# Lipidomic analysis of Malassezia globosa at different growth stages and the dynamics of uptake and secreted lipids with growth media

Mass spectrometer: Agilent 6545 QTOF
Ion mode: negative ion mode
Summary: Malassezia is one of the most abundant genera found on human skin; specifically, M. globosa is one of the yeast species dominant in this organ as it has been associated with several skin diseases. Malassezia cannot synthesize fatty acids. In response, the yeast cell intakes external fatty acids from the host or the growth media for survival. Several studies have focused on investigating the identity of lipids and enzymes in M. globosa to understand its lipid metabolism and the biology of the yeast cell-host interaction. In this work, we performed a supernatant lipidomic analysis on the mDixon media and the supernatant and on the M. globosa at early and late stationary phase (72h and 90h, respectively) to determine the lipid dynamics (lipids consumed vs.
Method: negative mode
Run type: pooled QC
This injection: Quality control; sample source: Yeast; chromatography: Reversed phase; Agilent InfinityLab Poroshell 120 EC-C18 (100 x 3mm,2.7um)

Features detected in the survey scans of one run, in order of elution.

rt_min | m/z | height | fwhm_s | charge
23.31 | 242.177 | 1.2e3 | 5 | -
23.31 | 173.061 | 1.2e3 | 4 | -
23.31 | 246.065 | 1.1e3 | 14 | -
23.31 | 415.320 | 2.4e3 | 14 | -
23.31 | 413.309 | 2.3e3 | 10 | -
23.31 | 416.324 | 2.0e3 | 10 | -
23.31 | 104.021 | 1.5e3 | 9 | -
23.31 | 264.056 | 1.3e3 | 5 | -
23.32 | 297.048 | 3.3e3 | 7 | -
23.32 | 509.318 | 1.7e3 | 7 | -
23.32 | 764.603 | 1.2e3 | 8 | -
23.32 | 487.364 | 1.8e3 | 9 | -
23.32 | 260.009 | 1.2e3 | 8 | -
23.32 | 965.944 | 1.1e3 | 4 | -
23.33 | 115.001 | 2.2e3 | 7 | -
23.33 | 114.006 | 1.5e3 | 4 | -
23.33 | 186.007 | 2.2e3 | 8 | -
23.33 | 527.449 | 2.2e3 | 9 | -
23.34 | 139.007 | 1.3e3 | 5 | -
23.35 | 447.314 | 2.2e3 | 19 | -
23.35 | 419.323 | 1.2e3 | 9 | -
23.35 | 460.317 | 3.1e3 | 12 | -
23.36 | 461.330 | 1.9e3 | 14 | -
23.36 | 769.622 | 1.2e3 | 7 | 1
23.36 | 191.016 | 1.4e3 | 2 | -
23.37 | 157.013 | 1.1e3 | 6 | -
23.39 | 487.359 | 1.4e3 | 3 | -
23.40 | 415.316 | 2.0e3 | 4 | -
23.40 | 128.001 | 1.6e3 | 1 | -
23.40 | 593.133 | 1.1e3 | 1 | -
23.42 | 1755.408 | 1.4e3 | 5 | -
23.43 | 297.048 | 2.1e3 | 5 | -
23.43 | 1749.411 | 2.1e3 | 5 | 1
23.43 | 240.061 | 1.4e3 | 6 | -
23.43 | 543.321 | 1.1e3 | 4 | -
23.44 | 1863.408 | 1.5e3 | 6 | 1
23.45 | 149.009 | 1.2e3 | 6 | -
23.46 | 415.316 | 1.7e3 | 3 | -
23.48 | 1168.753 | 1.0e3 | 6 | 2
23.51 | 415.323 | 1.5e3 | 4 | -
23.52 | 415.310 | 2.0e3 | 5 | -
23.57 | 462.313 | 1.5e3 | 3 | -
23.58 | 175.004 | 1.6e3 | 3 | -
23.58 | 1856.476 | 1.1e3 | 3 | -
23.59 | 1967.474 | 2.4e3 | 4 | 1
23.59 | 501.308 | 1.2e3 | 14 | -
23.60 | 1855.477 | 1.1e3 | 3 | -
23.62 | 116.928 | 1.3e3 | 12 | -
23.62 | 559.323 | 1.1e3 | 8 | 1
23.62 | 531.318 | 1.7e3 | 18 | -
23.62 | 163.003 | 1.2e3 | 6 | -
23.62 | 312.173 | 1.2e3 | 20 | -
23.63 | 147.009 | 1.5e3 | 3 | -
23.63 | 491.321 | 1.1e3 | 13 | -
23.63 | 340.204 | 1.1e3 | 24 | -
23.66 | 248.961 | 1.2e3 | 6 | -
23.66 | 559.312 | 1.2e3 | 5 | -
23.66 | 174.007 | 1.4e3 | 2 | -
23.67 | 485.316 | 3.0e3 | 23 | -
23.68 | 532.319 | 1.4e3 | 6 | -
23.69 | 514.326 | 2.2e3 | 26 | -
23.70 | 143.901 | 2.1e3 | 6 | -
23.70 | 516.324 | 1.7e3 | 24 | -
23.70 | 490.315 | 1.1e3 | 15 | -
23.73 | 415.314 | 1.8e3 | 2 | -
23.76 | 755.625 | 2.0e3 | 28 | -
23.77 | 458.315 | 3.2e3 | 3 | -
23.78 | 415.319 | 1.8e3 | 2 | -
23.78 | 129.021 | 1.2e3 | 7 | -
23.78 | 659.401 | 2.5e3 | 10 | -
23.78 | 430.271 | 2.4e3 | 7 | -
23.78 | 415.308 | 1.8e3 | 6 | -
23.79 | 315.197 | 1.0e3 | 5 | -
23.79 | 289.109 | 1.2e3 | 2 | -
23.80 | 115.001 | 2.7e3 | 10 | -
23.80 | 428.272 | 1.9e3 | 8 | -
23.80 | 1752.412 | 1.7e3 | 7 | 1
23.80 | 509.318 | 1.7e3 | 10 | -
23.80 | 319.100 | 1.6e3 | 4 | -
23.80 | 318.103 | 1.5e3 | 4 | -
23.80 | 200.060 | 1.4e3 | 9 | -
23.81 | 233.009 | 2.3e3 | 12 | -
23.81 | 304.052 | 1.8e3 | 4 | -
23.81 | 1213.290 | 1.2e3 | 4 | 2
23.81 | 399.294 | 1.2e3 | 4 | -
23.81 | 529.464 | 2.7e3 | 5 | 1
23.81 | 305.048 | 2.4e3 | 6 | -
23.81 | 1175.777 | 2.1e3 | 7 | -
23.81 | 217.054 | 1.9e3 | 5 | -
23.81 | 157.014 | 1.7e3 | 4 | -
23.81 | 261.005 | 1.7e3 | 6 | -
23.81 | 247.062 | 1.2e3 | 8 | -
23.81 | 431.300 | 1.2e3 | 6 | -
23.82 | 103.002 | 2.9e3 | 11 | -
23.82 | 187.003 | 2.5e3 | 8 | -
23.82 | 144.052 | 2.3e3 | 5 | -
23.82 | 232.013 | 1.9e3 | 9 | -
23.82 | 429.300 | 1.4e3 | 3 | -
23.82 | 543.444 | 1.1e3 | 6 | -
23.82 | 149.009 | 2.9e3 | 5 | -
23.82 | 114.005 | 1.8e3 | 5 | -
23.82 | 303.055 | 1.5e3 | 5 | -
23.82 | 146.013 | 1.5e3 | 3 | -
23.82 | 173.061 | 1.2e3 | 5 | -
23.82 | 172.064 | 1.2e3 | 7 | -
23.82 | 1212.792 | 1.1e3 | 3 | 1
23.83 | 275.057 | 1.8e3 | 4 | -
23.83 | 1176.781 | 1.8e3 | 6 | 1
23.83 | 132.013 | 1.7e3 | 3 | -
23.83 | 190.004 | 1.7e3 | 4 | -
23.83 | 274.060 | 1.5e3 | 8 | -
23.83 | 225.026 | 1.5e3 | 6 | -
23.83 | 289.058 | 1.4e3 | 5 | -
23.83 | 117.000 | 1.4e3 | 6 | -
23.83 | 460.333 | 1.2e3 | 2 | -
23.83 | 104.021 | 1.5e3 | 6 | -
23.83 | 265.052 | 1.5e3 | 7 | -
23.83 | 1750.411 | 1.4e3 | 7 | 1
23.83 | 713.624 | 1.3e3 | 7 | 1
23.83 | 1676.392 | 1.0e3 | 8 | 1
23.84 | 313.218 | 1.5e3 | 7 | -
23.84 | 202.019 | 1.5e3 | 5 | -
23.84 | 191.001 | 3.3e3 | 6 | -
23.84 | 105.017 | 2.7e3 | 6 | -
23.84 | 566.383 | 2.4e3 | 8 | -
23.84 | 203.000 | 1.2e3 | 17 | -
23.85 | 186.007 | 2.1e3 | 13 | -
23.85 | 276.058 | 1.0e3 | 6 | -
23.86 | 500.365 | 1.8e3 | 9 | -
23.86 | 201.056 | 1.3e3 | 8 | -
23.86 | 607.461 | 1.2e3 | 8 | -
23.86 | 372.066 | 1.2e3 | 8 | -
23.86 | 160.008 | 1.0e3 | 4 | -
23.87 | 413.310 | 2.4e3 | 12 | -
23.87 | 461.329 | 2.0e3 | 17 | -
23.87 | 502.364 | 1.6e3 | 10 | 1
23.87 | 1909.429 | 1.0e3 | 4 | -
23.87 | 1951.473 | 1.0e3 | 4 | 1
23.87 | 1911.431 | 1.5e3 | 4 | 1
23.88 | 1938.428 | 3.1e3 | 4 | 1
23.88 | 444.322 | 1.6e3 | 7 | -
23.88 | 294.181 | 1.2e3 | 5 | -
23.88 | 445.086 | 1.2e3 | 7 | -
23.88 | 299.046 | 1.1e3 | 7 | -
23.88 | 298.048 | 1.5e3 | 7 | -
23.89 | 1910.431 | 1.3e3 | 3 | -
23.89 | 1937.427 | 2.2e3 | 5 | -
23.90 | 399.312 | 1.5e3 | 12 | -
23.91 | 460.333 | 1.8e3 | 5 | -
23.91 | 104.001 | 1.4e3 | 9 | -
23.91 | 415.323 | 1.9e3 | 10 | -
23.94 | 543.317 | 1.2e3 | 18 | -
23.96 | 1930.491 | 1.5e3 | 4 | 1
23.96 | 457.321 | 1.3e3 | 4 | -
23.97 | 275.057 | 1.1e3 | 9 | -
23.98 | 559.329 | 1.1e3 | 3 | -
23.99 | 559.316 | 1.4e3 | 5 | 1
24.04 | 457.319 | 1.3e3 | 3 | -
24.05 | 515.323 | 2.7e3 | 18 | -
24.05 | 486.358 | 1.0e3 | 3 | -
24.06 | 517.320 | 1.5e3 | 11 | -
24.06 | 471.334 | 1.1e3 | 7 | -
24.06 | 257.937 | 1.0e3 | 15 | -
24.07 | 240.061 | 2.2e3 | 3 | -
24.08 | 225.025 | 1.0e3 | 2 | -
24.08 | 485.317 | 2.6e3 | 18 | -
24.08 | 769.622 | 1.7e3 | 9 | -
24.08 | 756.628 | 1.3e3 | 17 | -
24.10 | 559.312 | 1.2e3 | 5 | -
24.12 | 415.324 | 2.1e3 | 2 | -
24.12 | 755.625 | 2.1e3 | 16 | -
24.12 | 116.922 | 1.1e3 | 5 | -
24.13 | 768.624 | 1.2e3 | 2 | -
24.13 | 415.309 | 2.4e3 | 3 | -
24.13 | 531.318 | 1.6e3 | 15 | -
24.13 | 462.314 | 1.3e3 | 20 | -
24.13 | 162.008 | 1.2e3 | 2 | -
24.15 | 415.317 | 2.5e3 | 19 | -
24.15 | 156.014 | 1.2e3 | 14 | -
24.16 | 299.045 | 1.5e3 | 5 | -
24.16 | 261.004 | 1.3e3 | 7 | -
24.16 | 1528.355 | 1.1e3 | 11 | -
24.17 | 104.001 | 2.0e3 | 1 | -
24.17 | 1989.446 | 1.2e3 | 5 | 1
24.17 | 289.059 | 2.8e3 | 4 | -
24.17 | 201.056 | 2.1e3 | 5 | -
24.17 | 117.000 | 1.6e3 | 6 | -
24.17 | 304.107 | 1.0e3 | 4 | -
24.18 | 1175.778 | 2.7e3 | 6 | -
24.18 | 217.053 | 2.5e3 | 5 | -
24.18 | 319.100 | 2.2e3 | 4 | -
24.18 | 764.602 | 2.0e3 | 11 | -
24.18 | 277.054 | 1.9e3 | 4 | -
24.18 | 1677.392 | 1.8e3 | 7 | -
24.18 | 445.086 | 1.6e3 | 3 | 1
24.18 | 129.054 | 1.2e3 | 2 | -
24.18 | 443.301 | 1.0e3 | 5 | -
24.18 | 190.004 | 1.6e3 | 5 | -
24.18 | 1828.428 | 1.4e3 | 13 | -
24.18 | 303.055 | 1.4e3 | 6 | -
24.18 | 260.007 | 1.3e3 | 8 | -
24.18 | 202.999 | 1.3e3 | 5 | -
24.18 | 1753.409 | 1.2e3 | 10 | -
24.18 | 1679.392 | 1.2e3 | 14 | -
24.18 | 289.109 | 1.1e3 | 4 | -
24.18 | 129.021 | 1.1e3 | 3 | -
24.19 | 105.017 | 3.2e3 | 9 | -
24.19 | 298.048 | 3.1e3 | 4 | -
24.19 | 318.103 | 2.3e3 | 4 | -
24.19 | 157.014 | 1.8e3 | 4 | -
24.19 | 415.322 | 1.8e3 | 2 | -
24.19 | 1824.432 | 1.7e3 | 12 | 1
24.19 | 165.001 | 1.6e3 | 5 | -
24.19 | 216.054 | 1.4e3 | 5 | -
24.19 | 145.995 | 1.0e3 | 2 | -
24.19 | 144.052 | 2.9e3 | 4 | -
24.19 | 1176.782 | 2.2e3 | 5 | 1
24.19 | 104.997 | 2.2e3 | 4 | -
24.19 | 173.061 | 1.9e3 | 5 | -
24.19 | 274.061 | 1.7e3 | 4 | -
24.19 | 404.104 | 1.4e3 | 3 | -
24.19 | 317.108 | 1.4e3 | 4 | -
24.19 | 276.058 | 1.2e3 | 8 | -
24.19 | 1676.392 | 1.1e3 | 34 | -
24.20 | 113.003 | 1.9e3 | 6 | -
24.20 | 275.057 | 1.8e3 | 5 | -
24.20 | 114.005 | 1.4e3 | 5 | -
24.20 | 146.991 | 1.2e3 | 3 | -
24.20 | 200.060 | 1.1e3 | 12 | -
24.20 | 265.052 | 2.4e3 | 8 | -
24.20 | 1604.372 | 1.1e3 | 13 | 1
24.21 | 456.303 | 2.8e3 | 13 | -
24.21 | 104.021 | 1.9e3 | 6 | -
24.21 | 430.271 | 1.6e3 | 14 | -
24.22 | 530.468 | 1.4e3 | 7 | -
24.22 | 203.016 | 1.4e3 | 11 | -
24.22 | 186.007 | 2.3e3 | 10 | -
24.22 | 428.272 | 1.8e3 | 11 | -
24.22 | 128.999 | 1.7e3 | 22 | -
24.23 | 607.460 | 1.7e3 | 7 | -
24.23 | 543.443 | 1.2e3 | 7 | -
24.24 | 1827.430 | 2.1e3 | 9 | -
24.24 | 167.039 | 1.7e3 | 2 | -
24.25 | 166.041 | 2.5e3 | 2 | -
24.25 | 416.324 | 2.2e3 | 21 | -
24.25 | 418.326 | 1.8e3 | 17 | -
24.25 | 225.026 | 1.8e3 | 4 | -
24.25 | 1529.354 | 1.1e3 | 13 | 1
24.26 | 659.401 | 2.9e3 | 16 | -
24.26 | 149.009 | 2.4e3 | 4 | -
24.26 | 134.894 | 2.3e3 | 21 | -
24.27 | 399.294 | 1.2e3 | 12 | -
24.28 | 129.021 | 1.1e3 | 9 | -
24.28 | 415.308 | 2.2e3 | 3 | -
24.28 | 755.625 | 1.7e3 | 10 | -
24.28 | 414.311 | 1.6e3 | 12 | -
24.29 | 413.309 | 2.9e3 | 10 | -
24.29 | 204.017 | 1.3e3 | 10 | -
24.29 | 414.329 | 1.1e3 | 8 | -
24.29 | 429.304 | 2.4e3 | 10 | -
24.29 | 527.449 | 2.2e3 | 23 | -
24.29 | 462.315 | 1.4e3 | 7 | 1
24.29 | 473.368 | 1.1e3 | 7 | -
24.30 | 446.320 | 2.4e3 | 12 | -
24.30 | 756.627 | 1.1e3 | 8 | -
24.30 | 412.312 | 1.6e3 | 10 | -
24.31 | 500.366 | 1.7e3 | 12 | -
24.32 | 487.362 | 2.5e3 | 10 | 1
24.32 | 564.345 | 1.0e3 | 8 | -
24.32 | 461.329 | 2.2e3 | 14 | 1
24.34 | 431.301 | 1.1e3 | 11 | -
24.34 | 447.315 | 2.2e3 | 12 | 1
24.34 | 1053.888 | 2.0e3 | 4 | 1
24.34 | 116.928 | 1.5e3 | 5 | -
24.34 | 490.318 | 1.1e3 | 5 | -
24.35 | 415.310 | 2.9e3 | 3 | -
24.35 | 769.622 | 1.1e3 | 9 | -
24.36 | 485.317 | 2.5e3 | 10 | -
24.36 | 457.319 | 1.7e3 | 1 | -
24.37 | 472.317 | 2.3e3 | 37 | -
24.38 | 315.077 | 1.5e3 | 3 | -
24.39 | 1678.391 | 1.5e3 | 19 | -
24.40 | 313.218 | 1.5e3 | 8 | -
24.40 | 1175.779 | 2.9e3 | 8 | 1
24.40 | 264.056 | 2.2e3 | 5 | -
24.40 | 607.461 | 2.1e3 | 6 | -
24.40 | 276.058 | 1.8e3 | 5 | -
24.41 | 277.054 | 2.6e3 | 3 | -
24.41 | 104.021 | 2.1e3 | 5 | -
24.41 | 114.005 | 2.0e3 | 2 | -
24.41 | 174.007 | 1.2e3 | 3 | -
24.42 | 318.103 | 3.2e3 | 4 | -
24.42 | 217.053 | 2.2e3 | 5 | -
24.42 | 201.056 | 2.0e3 | 6 | -
24.42 | 203.000 | 1.6e3 | 10 | -
24.42 | 404.102 | 1.5e3 | 3 | -
24.42 | 374.112 | 1.2e3 | 4 | -
24.42 | 317.107 | 1.2e3 | 5 | -
24.42 | 289.109 | 1.2e3 | 4 | -
24.42 | 375.108 | 1.1e3 | 6 | -
24.42 | 529.465 | 3.3e3 | 6 | 1
24.42 | 319.100 | 3.1e3 | 4 | -
24.42 | 289.058 | 3.0e3 | 3 | -
24.42 | 275.057 | 1.9e3 | 5 | -
24.42 | 305.104 | 1.7e3 | 3 | -
24.42 | 288.112 | 1.5e3 | 2 | -
24.42 | 391.102 | 1.3e3 | 2 | -
24.43 | 303.055 | 1.7e3 | 5 | -
24.43 | 173.061 | 1.6e3 | 5 | -
24.43 | 216.054 | 1.6e3 | 3 | -
24.43 | 117.000 | 1.4e3 | 3 | -
24.43 | 304.107 | 1.3e3 | 3 | -
24.43 | 220.053 | 1.3e3 | 4 | -
24.43 | 112.007 | 1.6e3 | 6 | -
24.43 | 713.623 | 1.5e3 | 8 | -
24.43 | 146.992 | 1.3e3 | 4 | -
24.44 | 172.064 | 1.3e3 | 5 | -
24.44 | 217.997 | 1.2e3 | 5 | -
24.44 | 357.015 | 1.0e3 | 7 | -
24.45 | 474.316 | 2.4e3 | 8 | -
24.45 | 272.985 | 1.5e3 | 6 | -
24.45 | 713.578 | 1.2e3 | 17 | 1
24.45 | 915.603 | 1.1e3 | 9 | -
24.46 | 509.317 | 2.5e3 | 24 | -
24.46 | 415.316 | 2.0e3 | 4 | -
24.46 | 203.017 | 1.3e3 | 10 | -
24.46 | 1749.409 | 1.1e3 | 16 | -
24.47 | 428.308 | 1.0e3 | 3 | -
24.47 | 1601.373 | 1.0e3 | 10 | 1
24.48 | 485.317 | 1.9e3 | 6 | -
24.48 | 167.038 | 1.5e3 | 2 | -
24.49 | 132.923 | 2.5e3 | 10 | -
24.49 | 1752.411 | 1.6e3 | 26 | -
24.49 | 531.317 | 1.2e3 | 7 | -
24.50 | 415.322 | 2.5e3 | 9 | -
24.50 | 373.064 | 1.6e3 | 6 | -
24.50 | 372.068 | 1.9e3 | 5 | -
24.50 | 175.873 | 1.1e3 | 5 | -
24.51 | 461.312 | 3.0e3 | 7 | 1
24.51 | 415.309 | 2.8e3 | 7 | -
24.52 | 503.320 | 1.1e3 | 6 | -
24.53 | 429.305 | 2.1e3 | 3 | -
24.53 | 413.309 | 1.9e3 | 8 | -
24.53 | 399.312 | 1.6e3 | 4 | -
24.53 | 265.148 | 1.5e3 | 3 | -
24.53 | 510.320 | 1.4e3 | 11 | -
24.53 | 1750.412 | 1.3e3 | 34 | 1
24.53 | 460.333 | 1.3e3 | 3 | -
24.53 | 1529.356 | 1.2e3 | 12 | -
24.53 | 297.154 | 1.2e3 | 13 | -
24.53 | 530.323 | 1.1e3 | 5 | -
24.53 | 1605.373 | 1.1e3 | 17 | -
24.54 | 166.042 | 1.9e3 | 10 | -
24.54 | 314.080 | 3.2e3 | 15 | -
24.54 | 755.625 | 1.5e3 | 5 | -
24.55 | 149.009 | 3.2e3 | 16 | -
24.55 | 340.205 | 1.1e3 | 8 | -
24.56 | 156.013 | 1.4e3 | 4 | -
24.57 | 730.621 | 2.5e3 | 34 | 1
24.57 | 317.107 | 1.3e3 | 4 | -
24.57 | 319.100 | 2.7e3 | 5 | -
24.57 | 337.207 | 2.1e3 | 36 | -
24.57 | 190.019 | 1.5e3 | 2 | -
24.57 | 288.112 | 1.2e3 | 3 | -
24.57 | 202.002 | 1.1e3 | 5 | -
24.57 | 231.047 | 1.0e3 | 4 | -
24.58 | 318.104 | 3.2e3 | 4 | -
24.58 | 265.052 | 2.7e3 | 5 | -
24.58 | 305.104 | 1.8e3 | 3 | -
24.58 | 247.061 | 1.1e3 | 7 | -
24.58 | 246.065 | 1.0e3 | 3 | -
24.58 | 190.004 | 1.6e3 | 6 | -
24.59 | 216.055 | 1.9e3 | 3 | -
24.59 | 173.061 | 1.8e3 | 4 | -
24.59 | 289.109 | 1.5e3 | 3 | -
24.59 | 953.662 | 1.4e3 | 6 | -
24.59 | 290.072 | 1.1e3 | 3 | -
24.59 | 477.237 | 1.0e3 | 29 | -
24.59 | 205.014 | 2.5e3 | 7 | -
24.59 | 292.055 | 1.5e3 | 4 | -
24.60 | 128.999 | 2.4e3 | 11 | -
24.60 | 241.058 | 2.1e3 | 8 | -
24.60 | 167.038 | 1.6e3 | 2 | -
24.60 | 445.085 | 1.3e3 | 5 | -
24.60 | 954.666 | 1.2e3 | 10 | -
24.61 | 225.026 | 2.1e3 | 15 | -
24.61 | 175.003 | 1.7e3 | 6 | -
24.61 | 297.245 | 1.1e3 | 4 | -
24.62 | 224.029 | 3.0e3 | 12 | -
24.62 | 242.177 | 1.8e3 | 10 | -
24.63 | 132.868 | 2.0e3 | 6 | -
24.63 | 457.321 | 1.2e3 | 2 | -
24.63 | 531.318 | 1.1e3 | 5 | -
24.64 | 446.320 | 1.6e3 | 3 | -
24.64 | 567.381 | 1.5e3 | 24 | -
24.64 | 119.052 | 1.2e3 | 1 | -
24.64 | 461.312 | 1.8e3 | 5 | -
24.64 | 1603.374 | 1.1e3 | 11 | -
24.64 | 1679.392 | 1.1e3 | 20 | -
24.64 | 284.268 | 1.0e3 | 5 | -
